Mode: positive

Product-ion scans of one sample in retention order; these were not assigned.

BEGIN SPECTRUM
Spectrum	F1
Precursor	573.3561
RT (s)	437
Ion m/z,Relative
89.0605,97
133.0882,61
166.0921,87
177.1139,128
188.1033,65
304.9162,60
325.2114,65
525.2723,63
544.3517,60
557.6980,65
558.6616,69
570.3833,73
571.4100,82
573.3563,999
END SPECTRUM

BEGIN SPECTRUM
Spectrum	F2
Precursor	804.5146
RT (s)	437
Ion m/z,Relative
144.0709,46
184.0717,106
233.0647,58
409.3212,43
455.3339,67
553.3978,58
635.7654,64
644.0115,46
691.8994,52
760.5145,49
797.9521,43
802.0372,60
802.5455,121
804.5111,999
END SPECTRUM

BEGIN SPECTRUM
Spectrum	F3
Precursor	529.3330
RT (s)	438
Ion m/z,Relative
80.0558,71
89.0577,80
124.0820,133
133.0871,159
177.1138,97
188.1046,86
232.1276,64
251.1381,66
258.1514,62
266.1825,58
278.2260,77
421.1816,58
502.3559,64
529.3263,999
END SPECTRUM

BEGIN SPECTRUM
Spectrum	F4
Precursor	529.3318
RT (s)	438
Ion m/z,Relative
89.0618,52
111.0718,23
133.0808,27
168.1046,23
177.1064,33
188.1029,48
232.1313,29
298.1362,22
369.3193,24
447.2563,24
455.3336,28
527.3265,50
527.6644,50
529.3331,999
END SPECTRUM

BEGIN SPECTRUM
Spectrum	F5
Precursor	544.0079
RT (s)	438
Ion m/z,Relative
115.0776,42
133.0863,67
146.0908,45
177.1091,57
183.1111,51
188.0965,48
235.7923,56
254.1488,53
309.1674,53
319.7521,45
541.3373,94
541.9952,51
542.3443,98
544.0029,999
END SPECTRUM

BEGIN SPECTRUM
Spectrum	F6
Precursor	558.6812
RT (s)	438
Ion m/z,Relative
144.0700,61
188.1059,55
190.9521,63
390.3135,93
393.0216,52
519.5342,55
524.4200,88
529.6651,63
535.0148,71
551.7433,52
554.1382,95
556.4005,66
556.6689,71
558.6846,999
END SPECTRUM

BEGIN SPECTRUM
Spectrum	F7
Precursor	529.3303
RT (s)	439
Ion m/z,Relative
89.0592,71
166.0903,43
175.1021,40
177.1138,53
199.1369,44
205.0204,37
214.1254,43
250.7993,38
254.1477,60
265.1624,51
366.7910,41
375.2000,37
520.4493,40
529.3307,999
END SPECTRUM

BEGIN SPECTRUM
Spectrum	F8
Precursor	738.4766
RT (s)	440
Ion m/z,Relative
89.0610,59
199.1235,24
254.1411,22
283.2665,23
319.2312,22
419.3222,63
420.3413,35
727.4878,24
735.4695,48
735.5229,34
735.9992,90
736.4367,21
736.5187,92
738.4713,999
END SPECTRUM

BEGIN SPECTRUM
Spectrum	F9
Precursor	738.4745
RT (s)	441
Ion m/z,Relative
89.0623,29
133.0872,22
186.1159,22
373.2871,20
377.2138,32
419.3242,61
716.4382,22
727.4857,27
727.9847,21
735.4585,29
735.5081,36
735.9951,91
736.4996,94
738.4751,999
END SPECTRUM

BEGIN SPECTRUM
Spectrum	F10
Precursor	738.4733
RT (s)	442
Ion m/z,Relative
89.0584,42
166.0925,27
179.0550,20
254.1463,31
419.3157,39
420.3357,21
727.4874,25
727.9810,22
735.4841,20
735.5375,31
735.9948,143
736.3141,22
736.4996,146
738.4741,999
END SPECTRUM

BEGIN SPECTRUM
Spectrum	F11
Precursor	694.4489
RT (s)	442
Ion m/z,Relative
89.0616,17
133.0868,44
199.1241,32
222.1387,11
243.1499,16
265.1657,15
419.3264,17
691.4553,53
691.5035,26
691.9709,98
692.0430,12
692.4124,9
692.4695,65
694.4493,999
END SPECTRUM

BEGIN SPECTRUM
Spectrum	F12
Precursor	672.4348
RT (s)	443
Ion m/z,Relative
89.0608,21
133.0856,60
177.1102,25
199.1229,25
219.1370,12
221.1304,13
243.1492,14
313.3136,18
439.2522,13
661.4443,13
669.4294,16
669.9571,90
670.4619,60
672.4337,999
END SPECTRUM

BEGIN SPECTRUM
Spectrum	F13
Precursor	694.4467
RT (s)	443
Ion m/z,Relative
83.0851,19
133.0879,33
177.1127,17
188.1065,15
199.1232,15
221.1374,64
344.2489,18
419.3263,28
683.4528,26
691.4424,36
691.5016,19
691.9656,62
692.4788,79
694.4474,999
END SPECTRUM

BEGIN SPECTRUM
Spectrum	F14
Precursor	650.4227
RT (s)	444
Ion m/z,Relative
89.0591,23
133.0874,34
177.1110,44
221.1380,24
243.1540,12
283.2645,18
287.1719,14
639.4200,20
639.9390,15
647.4100,18
647.4771,17
647.9426,67
648.4511,69
650.4217,999
END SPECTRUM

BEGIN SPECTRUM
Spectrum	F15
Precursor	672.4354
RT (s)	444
Ion m/z,Relative
89.0586,38
133.0853,47
166.0859,16
177.1122,37
221.1377,22
276.1567,23
283.2603,19
284.2754,14
560.3376,16
586.6685,17
661.9435,18
669.9677,48
670.4551,36
672.4343,999
END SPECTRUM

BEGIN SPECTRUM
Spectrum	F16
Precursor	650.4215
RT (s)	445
Ion m/z,Relative
89.0621,23
133.0858,15
177.1138,22
221.1454,12
377.2141,12
568.1794,13
617.4549,17
639.4276,18
647.4140,17
647.4825,17
647.9448,80
648.0316,16
648.4457,98
650.4213,999
END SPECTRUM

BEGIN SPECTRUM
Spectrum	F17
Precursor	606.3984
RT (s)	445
Ion m/z,Relative
85.1028,19
89.0574,36
133.0866,27
177.1142,21
199.1189,36
219.1213,20
221.1389,37
283.2615,47
595.4071,23
603.3748,24
603.4431,25
603.9105,44
604.4385,30
606.3954,999
END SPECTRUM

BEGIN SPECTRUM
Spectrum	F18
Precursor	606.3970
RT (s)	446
Ion m/z,Relative
89.0616,30
102.0686,13
133.0846,21
177.1131,42
199.1272,18
265.1623,23
276.1524,12
595.3982,12
595.9034,10
603.3885,10
603.4377,31
603.9164,39
604.4225,46
606.3939,999
END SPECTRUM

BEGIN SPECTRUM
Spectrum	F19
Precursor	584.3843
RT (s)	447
Ion m/z,Relative
89.0602,37
155.0993,19
166.0919,18
177.1090,19
221.1367,13
283.2586,14
322.7365,17
342.2754,13
573.4113,13
573.8957,14
581.3697,15
581.9080,24
582.4060,19
584.3817,999
END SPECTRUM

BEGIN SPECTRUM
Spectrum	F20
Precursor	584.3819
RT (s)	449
Ion m/z,Relative
89.0603,37
133.0849,28
144.0814,17
146.0947,16
175.0934,19
177.1136,28
221.1310,22
573.3996,21
573.8865,19
574.3766,24
581.3702,20
581.8975,26
582.3251,18
584.3813,999
END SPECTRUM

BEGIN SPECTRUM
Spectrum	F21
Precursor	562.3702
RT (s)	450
Ion m/z,Relative
89.0606,17
133.0887,39
177.1118,40
210.1194,19
221.1360,21
232.1301,27
243.1544,21
309.1843,15
551.3821,55
551.8798,18
560.1318,29
560.3760,25
560.4382,20
562.3688,999
END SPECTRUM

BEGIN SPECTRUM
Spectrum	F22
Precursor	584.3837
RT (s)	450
Ion m/z,Relative
124.0811,26
133.0870,41
199.1298,20
234.1615,16
265.1673,22
344.2585,15
388.7855,18
397.7928,16
462.2806,20
540.3593,20
573.3810,33
581.8976,28
582.4302,22
584.3858,999
END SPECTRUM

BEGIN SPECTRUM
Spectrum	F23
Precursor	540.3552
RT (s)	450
Ion m/z,Relative
85.1018,16
89.0615,31
133.0866,24
155.0970,24
166.0891,21
177.1128,28
188.1004,13
210.1140,20
221.1321,16
529.8696,30
537.4257,10
537.8589,12
538.4584,24
540.3566,999
END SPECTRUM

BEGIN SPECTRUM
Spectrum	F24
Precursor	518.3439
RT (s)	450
Ion m/z,Relative
85.0995,19
89.0594,31
131.0682,35
133.0863,40
144.0771,22
166.0949,17
177.1126,25
188.1029,20
333.1913,16
357.3510,16
443.4618,20
515.3394,41
515.8236,28
518.3422,999
END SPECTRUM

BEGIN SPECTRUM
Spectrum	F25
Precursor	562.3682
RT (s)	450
Ion m/z,Relative
89.0607,37
133.0873,87
177.1076,35
209.1128,28
307.1218,31
377.2170,32
388.8157,24
393.3179,24
529.3638,35
559.1245,52
559.8890,35
560.3775,49
560.7651,28
562.3691,999
END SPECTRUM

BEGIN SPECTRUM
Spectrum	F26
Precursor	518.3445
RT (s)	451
Ion m/z,Relative
89.0597,29
133.0841,30
155.0974,18
177.1126,28
188.1076,13
232.1229,28
283.2584,13
395.2270,18
406.2530,15
507.8539,15
515.3396,21
515.3890,14
515.8494,15
518.3423,999
END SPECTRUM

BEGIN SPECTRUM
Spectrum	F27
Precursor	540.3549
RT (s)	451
Ion m/z,Relative
89.0623,16
133.0872,33
177.1164,22
195.1370,16
199.1283,27
221.1397,27
253.0713,14
347.7613,14
357.3342,18
524.3309,15
529.3667,34
529.8597,24
538.4531,16
540.3564,999
END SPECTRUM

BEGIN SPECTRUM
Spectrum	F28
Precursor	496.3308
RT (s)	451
Ion m/z,Relative
89.0605,102
133.0840,85
155.0991,29
177.1147,108
188.1068,57
190.1163,31
221.1378,28
276.1601,28
329.1913,32
373.2173,78
486.3580,55
493.3540,31
494.3434,31
496.3289,999
END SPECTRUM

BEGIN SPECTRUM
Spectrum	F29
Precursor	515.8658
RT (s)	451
Ion m/z,Relative
89.0598,967
115.0731,435
131.0734,500
155.0995,644
155.1756,500
188.0989,999
199.1335,693
221.1396,934
265.1627,483
350.2802,483
388.2790,596
507.3457,919
513.3342,757
514.3483,709
END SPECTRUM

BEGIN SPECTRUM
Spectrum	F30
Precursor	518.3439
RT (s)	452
Ion m/z,Relative
89.0599,87
99.1144,23
133.0880,42
177.1079,58
344.2561,35
431.1997,26
460.2892,23
496.8322,25
497.4977,25
508.8470,27
515.3749,26
515.8900,23
516.3831,36
518.3423,999
END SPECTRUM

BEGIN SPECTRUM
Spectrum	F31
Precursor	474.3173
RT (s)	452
Ion m/z,Relative
89.0332,75
89.0589,82
109.0623,50
124.0736,48
127.1468,54
155.0979,71
177.1162,79
188.0959,56
232.1337,77
266.9770,56
309.2684,56
418.3448,48
419.3289,48
474.3186,999
END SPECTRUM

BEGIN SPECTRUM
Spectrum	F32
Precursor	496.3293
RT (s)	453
Ion m/z,Relative
80.0554,33
89.0586,36
109.1059,19
133.0865,59
177.1087,41
199.1250,40
221.1523,20
254.1475,19
267.9223,19
300.7294,18
467.8561,16
475.3985,17
476.2702,17
496.3293,999
END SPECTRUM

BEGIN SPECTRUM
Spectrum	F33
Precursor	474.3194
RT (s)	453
Ion m/z,Relative
84.0887,26
85.1000,75
89.0565,23
97.0643,42
133.0864,23
155.0994,93
199.1248,33
221.1393,33
313.3084,29
346.0315,24
371.2178,37
394.0127,25
431.2089,38
474.3132,999
END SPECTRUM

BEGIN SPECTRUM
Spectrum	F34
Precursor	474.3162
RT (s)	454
Ion m/z,Relative
80.0560,39
89.0589,57
133.0876,58
144.0796,43
163.1548,27
166.0885,31
177.1143,62
210.1189,37
283.2645,31
308.1220,38
311.1893,28
471.3581,45
472.3380,29
474.3184,999
END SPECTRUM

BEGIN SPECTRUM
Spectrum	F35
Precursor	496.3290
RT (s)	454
Ion m/z,Relative
97.1039,33
199.1240,35
227.1204,34
254.1446,29
269.2998,38
282.2726,30
296.1182,32
307.3023,39
313.2632,32
366.7639,54
480.4185,37
486.3464,31
489.4454,45
496.3313,999
END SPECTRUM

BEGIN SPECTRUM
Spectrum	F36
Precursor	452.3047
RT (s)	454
Ion m/z,Relative
90.0686,63
107.0864,57
124.0798,112
177.1172,78
199.1238,65
221.1402,76
268.1183,70
282.2786,89
309.1805,68
363.2807,99
396.2470,70
435.3971,115
436.3956,65
452.3058,999
END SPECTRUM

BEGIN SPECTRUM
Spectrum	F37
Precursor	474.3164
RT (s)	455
Ion m/z,Relative
80.0537,49
89.0581,75
133.0834,60
155.0993,45
177.1142,47
188.1038,60
199.1237,68
225.2579,57
287.2363,43
313.2578,41
377.2155,75
471.8416,53
472.3296,55
474.3162,999
END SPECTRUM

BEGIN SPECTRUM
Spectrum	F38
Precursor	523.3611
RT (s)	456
Ion m/z,Relative
80.9507,53
105.0690,51
135.0437,45
184.0704,59
193.1115,57
257.1124,90
283.1925,66
364.2834,57
381.3081,47
438.7826,66
491.3182,49
520.3507,59
521.3457,55
523.3601,999
END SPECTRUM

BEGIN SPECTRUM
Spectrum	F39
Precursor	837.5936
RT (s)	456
Ion m/z,Relative
137.0921,18
233.0789,22
258.0748,17
263.2289,15
445.2885,17
462.3887,15
486.8907,15
511.3348,23
791.5753,15
833.5894,17
835.4997,17
835.5346,22
835.5775,24
837.5912,999
END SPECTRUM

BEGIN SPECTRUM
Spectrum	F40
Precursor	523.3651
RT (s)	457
Ion m/z,Relative
83.0796,124
137.0456,103
153.0911,89
180.1535,103
302.2223,76
304.8496,72
313.2644,79
360.3270,79
391.2831,72
401.2482,72
419.3398,100
491.3131,76
521.3423,158
523.3605,999
END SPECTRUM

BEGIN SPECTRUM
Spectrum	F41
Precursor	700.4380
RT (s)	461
Ion m/z,Relative
89.0547,207
125.0944,175
128.9615,164
336.7450,191
353.1779,251
469.2507,169
559.8299,257
639.3205,262
671.6141,158
697.8557,186
698.0909,169
698.4595,295
698.7708,180
700.4366,999
END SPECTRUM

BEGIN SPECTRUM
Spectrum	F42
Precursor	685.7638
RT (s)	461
Ion m/z,Relative
102.0685,91
133.0863,94
177.1127,185
216.1989,89
277.1809,83
601.3757,86
678.1038,86
678.4406,89
682.4193,112
683.4808,97
683.5254,94
683.7717,141
684.0979,141
685.7687,999
END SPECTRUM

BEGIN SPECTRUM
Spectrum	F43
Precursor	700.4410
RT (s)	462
Ion m/z,Relative
89.0593,666
147.0593,479
188.1055,562
193.1440,479
214.0669,520
221.1359,520
225.0337,687
249.1448,500
321.2405,479
401.2249,999
601.3713,479
643.0204,479
697.3510,520
697.5004,541
END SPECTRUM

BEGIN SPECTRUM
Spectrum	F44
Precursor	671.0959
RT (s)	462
Ion m/z,Relative
133.0855,127
283.1479,77
356.2879,91
380.7808,77
487.3043,80
662.2165,107
663.7688,91
667.4540,87
668.4896,93
669.0942,96
669.1229,102
669.3196,91
669.4393,385
671.0883,999
END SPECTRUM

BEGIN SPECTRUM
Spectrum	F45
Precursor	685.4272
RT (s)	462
Ion m/z,Relative
133.0592,136
133.0819,154
177.1113,97
197.1299,114
253.1934,123
315.1772,119
589.2054,119
627.3896,106
650.4583,141
656.0706,136
671.7529,110
679.1056,110
683.5295,255
685.4280,999
END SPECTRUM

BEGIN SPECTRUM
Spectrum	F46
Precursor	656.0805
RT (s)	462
Ion m/z,Relative
80.0584,55
83.0877,50
173.1237,51
177.1097,59
294.8470,65
319.1078,50
344.2315,67
427.3848,53
531.3406,53
592.0474,55
641.7372,51
653.4721,128
654.4771,51
656.0829,999
END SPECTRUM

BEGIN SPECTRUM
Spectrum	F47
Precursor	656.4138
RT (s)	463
Ion m/z,Relative
89.0588,95
133.0835,63
144.0752,68
221.1358,62
254.1416,58
293.1762,54
329.2480,36
634.3933,51
639.0983,42
639.5164,65
653.4738,52
654.4187,38
654.7535,102
656.4121,999
END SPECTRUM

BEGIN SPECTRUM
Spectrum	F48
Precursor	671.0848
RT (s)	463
Ion m/z,Relative
89.0614,70
208.1218,93
228.7968,103
232.1286,72
243.1519,82
251.1409,103
400.3369,79
633.4484,72
647.3946,77
656.0782,79
660.3846,89
668.4666,84
669.1049,245
671.0880,999
END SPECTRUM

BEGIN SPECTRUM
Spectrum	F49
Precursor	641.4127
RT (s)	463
Ion m/z,Relative
89.0599,747
133.0837,999
177.1152,747
210.1160,542
221.1382,566
277.1587,385
373.1801,397
378.9319,397
387.2558,494
417.2620,470
441.7406,361
575.8564,385
639.4661,602
639.7492,385
END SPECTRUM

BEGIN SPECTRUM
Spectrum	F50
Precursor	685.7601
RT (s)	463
Ion m/z,Relative
99.1208,126
102.0661,97
220.1644,107
227.1298,91
243.1506,88
294.8224,97
335.0845,91
433.0821,94
451.3703,91
593.5342,119
642.0704,97
684.0760,97
684.1236,101
685.7621,999
END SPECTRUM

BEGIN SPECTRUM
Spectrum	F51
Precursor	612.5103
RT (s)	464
Ion m/z,Relative
111.0416,557
133.0815,650
155.0987,836
157.0835,581
185.0459,557
186.0968,744
227.1225,604
245.1094,557
484.3362,744
551.4927,674
594.4539,581
595.4676,906
609.5884,581
612.5038,999
END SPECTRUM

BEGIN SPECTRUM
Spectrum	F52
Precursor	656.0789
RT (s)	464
Ion m/z,Relative
97.0680,34
133.0865,41
144.0726,54
168.1005,44
206.9926,35
232.1238,41
265.1428,35
276.1564,48
283.0842,38
358.7730,42
638.3787,67
652.4646,38
653.4969,37
656.0760,999
END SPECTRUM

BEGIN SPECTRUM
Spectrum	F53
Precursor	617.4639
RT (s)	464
Ion m/z,Relative
244.9259,61
245.9347,73
246.9173,67
247.9325,88
287.9426,103
290.9338,61
291.9395,63
331.9523,85
393.9705,86
475.9934,96
477.9823,76
540.0016,205
558.0286,76
617.4596,999
END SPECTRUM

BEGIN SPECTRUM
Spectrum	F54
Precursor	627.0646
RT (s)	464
Ion m/z,Relative
133.0827,106
166.0892,75
167.9425,77
199.1289,111
232.1248,69
265.1368,80
312.2655,84
523.3384,71
542.0086,82
623.0373,117
624.0254,415
625.0646,153
625.4596,97
627.0642,999
END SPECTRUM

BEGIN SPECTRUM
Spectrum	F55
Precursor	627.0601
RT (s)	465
Ion m/z,Relative
146.0965,38
248.9420,38
421.2245,34
453.2896,34
505.2365,34
605.6630,55
619.7314,37
620.4062,36
623.0265,43
624.0345,181
625.0154,71
625.0651,90
625.4043,86
627.0631,999
END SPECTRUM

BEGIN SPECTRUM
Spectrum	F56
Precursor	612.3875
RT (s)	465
Ion m/z,Relative
133.0855,110
144.0771,67
155.1000,48
210.1223,42
221.1416,73
251.8150,57
254.1420,51
294.8261,42
298.1696,38
317.0625,39
459.7211,59
610.3933,56
610.8714,39
612.3868,999
END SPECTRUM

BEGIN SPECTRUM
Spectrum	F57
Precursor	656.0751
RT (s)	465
Ion m/z,Relative
175.1147,105
177.1123,127
221.1311,154
347.2660,81
385.3862,71
437.9504,93
612.7255,73
622.9310,107
639.4264,68
649.0855,120
653.3988,95
653.4970,125
654.4286,186
656.0748,999
END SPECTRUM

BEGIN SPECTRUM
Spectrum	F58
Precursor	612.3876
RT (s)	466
Ion m/z,Relative
89.0598,107
133.0874,63
144.0779,28
177.1115,63
188.1029,110
210.1187,34
221.1426,25
269.7929,28
343.2067,26
595.4622,30
604.7287,34
610.3947,80
610.7401,59
612.3857,999
END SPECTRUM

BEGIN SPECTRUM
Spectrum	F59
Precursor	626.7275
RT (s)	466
Ion m/z,Relative
89.0606,67
133.0849,66
188.1026,55
232.9205,43
265.1626,47
320.1827,43
415.9779,44
478.9934,49
620.0735,47
622.0469,44
623.0320,291
624.0347,87
625.0626,49
626.7230,999
END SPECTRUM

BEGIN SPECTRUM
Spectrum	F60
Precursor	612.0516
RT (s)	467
Ion m/z,Relative
89.0611,56
133.0845,36
190.1158,32
210.1173,25
221.1387,23
336.2568,35
425.3364,23
579.5493,28
604.7216,90
605.0501,20
605.3900,26
610.3881,52
610.4137,58
612.0518,999
END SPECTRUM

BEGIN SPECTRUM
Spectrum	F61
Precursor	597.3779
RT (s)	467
Ion m/z,Relative
89.0605,39
124.0829,36
133.0851,52
155.0980,46
166.0871,30
188.0959,64
199.1225,27
210.1129,31
221.1293,33
272.8211,27
523.7896,26
576.8685,31
595.7238,65
597.3754,999
END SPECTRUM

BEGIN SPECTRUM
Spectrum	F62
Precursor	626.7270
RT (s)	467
Ion m/z,Relative
177.1110,67
209.1089,56
289.9519,63
329.9585,56
332.6830,56
349.9506,76
375.1965,55
540.0198,95
541.0105,59
559.0229,59
623.0342,276
624.0309,214
625.0500,92
626.7251,999
END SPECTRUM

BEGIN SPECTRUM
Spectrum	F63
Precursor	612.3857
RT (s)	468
Ion m/z,Relative
89.0550,56
117.0924,55
133.0856,87
134.0878,44
144.0784,65
166.0752,44
210.1075,75
380.2506,46
523.8699,45
599.2620,57
605.0563,64
610.4001,110
610.7361,156
612.3919,999
END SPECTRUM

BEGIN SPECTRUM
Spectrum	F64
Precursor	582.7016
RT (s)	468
Ion m/z,Relative
89.0594,43
124.0784,23
133.0878,42
166.0924,22
177.1067,26
188.1017,45
210.1041,24
254.1482,30
309.1610,19
380.7794,17
570.3252,16
576.6028,18
579.3923,23
582.6992,999
END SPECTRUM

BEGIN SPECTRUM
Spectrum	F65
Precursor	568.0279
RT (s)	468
Ion m/z,Relative
89.0612,73
133.0868,105
144.0720,28
155.0975,27
166.0891,41
188.1038,30
232.1297,49
254.1423,38
320.6870,24
421.2431,23
475.2789,25
554.0894,39
566.3633,26
568.0269,999
END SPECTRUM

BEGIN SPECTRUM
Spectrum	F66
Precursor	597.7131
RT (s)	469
Ion m/z,Relative
177.1083,101
188.0957,48
210.1209,61
257.8269,52
259.1161,48
279.8201,37
280.1506,47
347.1581,36
422.3271,43
471.3670,42
559.3713,87
590.0475,37
590.4028,43
597.7094,999
END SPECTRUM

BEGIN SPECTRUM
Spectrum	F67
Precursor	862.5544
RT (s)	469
Ion m/z,Relative
133.0866,145
144.0697,68
219.1304,68
273.0427,68
275.1560,58
358.7740,60
583.3667,72
597.3592,64
626.7291,64
676.4931,60
718.9546,70
860.0675,133
860.5906,100
862.5542,999
END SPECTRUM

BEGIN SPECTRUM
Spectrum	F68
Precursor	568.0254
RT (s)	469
Ion m/z,Relative
89.0578,39
133.0858,59
141.1659,19
144.0773,27
166.0920,42
177.1113,28
188.1021,25
210.1121,18
254.1421,34
309.1648,26
351.6968,17
482.2665,18
566.3755,46
568.0242,999
END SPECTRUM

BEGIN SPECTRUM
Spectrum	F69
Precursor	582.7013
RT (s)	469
Ion m/z,Relative
89.0603,53
133.0839,108
155.0902,28
177.1128,26
188.1027,114
210.1174,57
228.8033,26
314.2450,31
356.9111,29
377.2140,33
516.3603,24
569.0162,26
573.6846,27
582.7004,999
END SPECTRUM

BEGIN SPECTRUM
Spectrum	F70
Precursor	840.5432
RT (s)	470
Ion m/z,Relative
89.0574,43
133.0855,76
375.1871,35
402.3006,36
406.2422,37
453.3296,42
671.7430,46
713.0554,36
753.2704,42
836.5849,196
837.5756,168
838.0575,62
838.5771,88
840.5431,999
END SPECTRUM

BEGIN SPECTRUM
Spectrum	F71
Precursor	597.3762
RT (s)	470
Ion m/z,Relative
89.0546,46
144.0784,60
221.1345,41
232.1316,41
468.3365,40
524.4078,56
533.9687,43
543.2996,42
570.7460,53
577.4852,40
590.3958,43
594.4995,51
595.7063,45
597.3741,999
END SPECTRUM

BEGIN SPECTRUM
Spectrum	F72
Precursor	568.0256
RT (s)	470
Ion m/z,Relative
89.0621,48
161.1286,25
166.0906,33
188.1047,35
210.1152,24
213.7864,25
236.1179,48
291.2240,37
309.1748,23
314.2460,49
446.3147,28
560.6934,35
561.0349,33
568.0228,999
END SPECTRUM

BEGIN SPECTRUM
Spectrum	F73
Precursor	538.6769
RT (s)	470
Ion m/z,Relative
89.0625,29
111.1165,36
124.0824,51
133.0876,48
167.0906,27
188.1055,37
210.1161,57
301.8444,29
309.1678,28
363.9199,32
481.3076,33
516.7856,37
535.3200,34
538.6767,999
END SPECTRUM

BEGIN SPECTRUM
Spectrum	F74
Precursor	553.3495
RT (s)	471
Ion m/z,Relative
89.0620,33
133.0865,46
144.0790,63
153.0888,22
166.0930,27
210.1198,30
221.1388,29
254.1447,22
336.2588,27
358.2801,35
396.3647,31
397.7176,27
546.0179,34
553.3531,999
END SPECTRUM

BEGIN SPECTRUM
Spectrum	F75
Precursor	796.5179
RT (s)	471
Ion m/z,Relative
89.0606,24
111.1121,16
133.0877,69
177.1140,38
341.3464,30
362.2208,17
377.2157,16
750.4756,17
782.9901,16
792.5577,82
793.5530,99
794.0291,70
794.5402,95
796.5164,999
END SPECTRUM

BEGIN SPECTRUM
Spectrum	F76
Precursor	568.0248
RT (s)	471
Ion m/z,Relative
89.0608,38
97.0621,33
117.0930,42
141.1617,38
166.0894,33
177.1107,55
235.0726,27
236.1194,28
265.1474,39
358.2614,48
421.2335,29
521.9877,30
566.3757,35
568.0251,999
END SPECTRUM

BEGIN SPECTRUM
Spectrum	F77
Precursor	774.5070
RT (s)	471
Ion m/z,Relative
85.1015,22
89.0610,39
133.0872,63
177.1121,51
199.1233,19
243.1485,24
265.1604,22
327.2004,17
341.3388,34
343.3369,18
763.5051,17
772.0142,49
772.5229,135
774.5051,999
END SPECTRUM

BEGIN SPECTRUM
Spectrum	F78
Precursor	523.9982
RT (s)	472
Ion m/z,Relative
80.0552,27
89.0600,53
115.0762,36
131.0641,44
166.0858,73
265.1411,41
276.1594,30
425.9150,36
463.7082,35
476.3931,37
480.0834,39
497.7045,51
521.3972,28
523.9971,999
END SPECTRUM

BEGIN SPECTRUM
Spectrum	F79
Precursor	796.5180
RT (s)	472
Ion m/z,Relative
177.1111,27
212.1336,17
221.1389,21
375.1985,19
421.2394,19
612.0641,18
730.4573,25
785.5171,17
792.5453,102
793.5217,33
793.5519,36
794.0386,110
794.5409,107
796.5165,999
END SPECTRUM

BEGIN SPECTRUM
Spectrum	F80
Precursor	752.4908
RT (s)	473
Ion m/z,Relative
89.0589,22
117.0923,20
133.0877,21
177.1101,18
243.1540,21
287.1797,19
309.1885,13
626.8763,11
741.4989,17
748.5269,68
749.5372,60
750.0154,70
750.5175,82
752.4908,999
END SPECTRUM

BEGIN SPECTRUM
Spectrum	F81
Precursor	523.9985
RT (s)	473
Ion m/z,Relative
89.0585,109
124.0817,80
133.0826,44
144.0742,55
171.1023,53
183.2137,49
188.1011,77
199.1241,44
210.1213,46
249.0444,44
257.8248,57
333.2026,53
421.2406,42
523.9980,999
END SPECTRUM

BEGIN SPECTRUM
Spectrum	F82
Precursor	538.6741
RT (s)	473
Ion m/z,Relative
89.0596,37
113.1318,35
144.0763,36
166.0887,80
235.7996,37
250.8011,42
254.1362,69
381.2890,35
402.7985,53
458.7822,34
490.2033,40
525.2567,41
536.6661,67
538.6721,999
END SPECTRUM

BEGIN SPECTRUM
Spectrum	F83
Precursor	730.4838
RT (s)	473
Ion m/z,Relative
89.0609,34
133.0852,71
155.0997,19
177.1109,76
221.1389,34
243.1475,38
253.2743,19
256.1524,22
265.1645,30
377.2188,21
672.8532,21
727.9979,76
728.5093,79
730.4788,999
END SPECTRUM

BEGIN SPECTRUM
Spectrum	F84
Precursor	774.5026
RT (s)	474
Ion m/z,Relative
89.0605,17
124.0785,16
131.0770,14
265.1680,18
441.3704,15
708.4666,14
708.9655,24
709.4778,15
717.3077,14
734.9944,15
772.0198,119
772.4537,15
772.5314,93
774.5034,999
END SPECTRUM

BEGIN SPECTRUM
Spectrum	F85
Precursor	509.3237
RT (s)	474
Ion m/z,Relative
97.1009,28
133.0840,77
155.2005,47
166.0910,25
189.1756,30
211.0958,28
221.1345,27
276.1549,45
378.2418,25
379.1637,25
395.2829,25
491.3789,37
507.3896,42
509.3227,999
END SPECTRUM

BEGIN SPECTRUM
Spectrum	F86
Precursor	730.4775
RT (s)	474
Ion m/z,Relative
89.0612,11
133.0848,13
144.0774,11
175.0984,7
177.1117,16
199.1285,11
221.1433,11
243.1511,13
265.1687,6
719.4829,14
719.9888,7
727.9966,94
728.4984,74
730.4771,999
END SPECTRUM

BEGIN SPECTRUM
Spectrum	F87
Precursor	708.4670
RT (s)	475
Ion m/z,Relative
133.0831,37
144.0797,11
161.1131,12
166.0940,12
177.1095,28
221.1383,25
243.1517,29
371.2302,10
698.4854,19
704.5112,13
705.4999,51
705.9800,72
706.4938,89
708.4637,999
END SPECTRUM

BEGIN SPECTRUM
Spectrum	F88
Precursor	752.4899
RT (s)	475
Ion m/z,Relative
89.0610,17
177.1088,23
221.1442,14
243.1508,18
309.1882,11
626.8849,10
742.5065,11
748.5368,40
749.4835,13
749.5307,26
749.5893,10
750.0139,96
750.5131,45
752.4891,999
END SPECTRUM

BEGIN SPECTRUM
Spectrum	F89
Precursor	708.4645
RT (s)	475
Ion m/z,Relative
89.0588,16
133.0865,23
155.1000,10
177.1132,25
221.1366,24
243.1483,11
265.1640,11
582.3561,9
697.4934,9
704.4960,17
705.4986,18
705.9860,77
706.4860,82
708.4641,999
END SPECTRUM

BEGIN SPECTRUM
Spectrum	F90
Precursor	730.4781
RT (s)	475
Ion m/z,Relative
89.0616,23
133.0862,45
177.1071,17
199.1259,9
221.0827,11
221.1426,13
369.2988,11
686.4554,9
697.9743,13
699.3126,10
719.4939,18
728.0046,75
728.5059,71
730.4784,999
END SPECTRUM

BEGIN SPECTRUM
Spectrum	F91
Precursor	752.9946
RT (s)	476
Ion m/z,Relative
89.0671,26
133.0873,37
199.1230,15
243.1497,27
347.2791,15
686.4560,38
719.4867,25
749.4569,15
749.5079,33
750.0064,84
750.5169,106
751.0162,59
751.4830,27
752.9922,999
END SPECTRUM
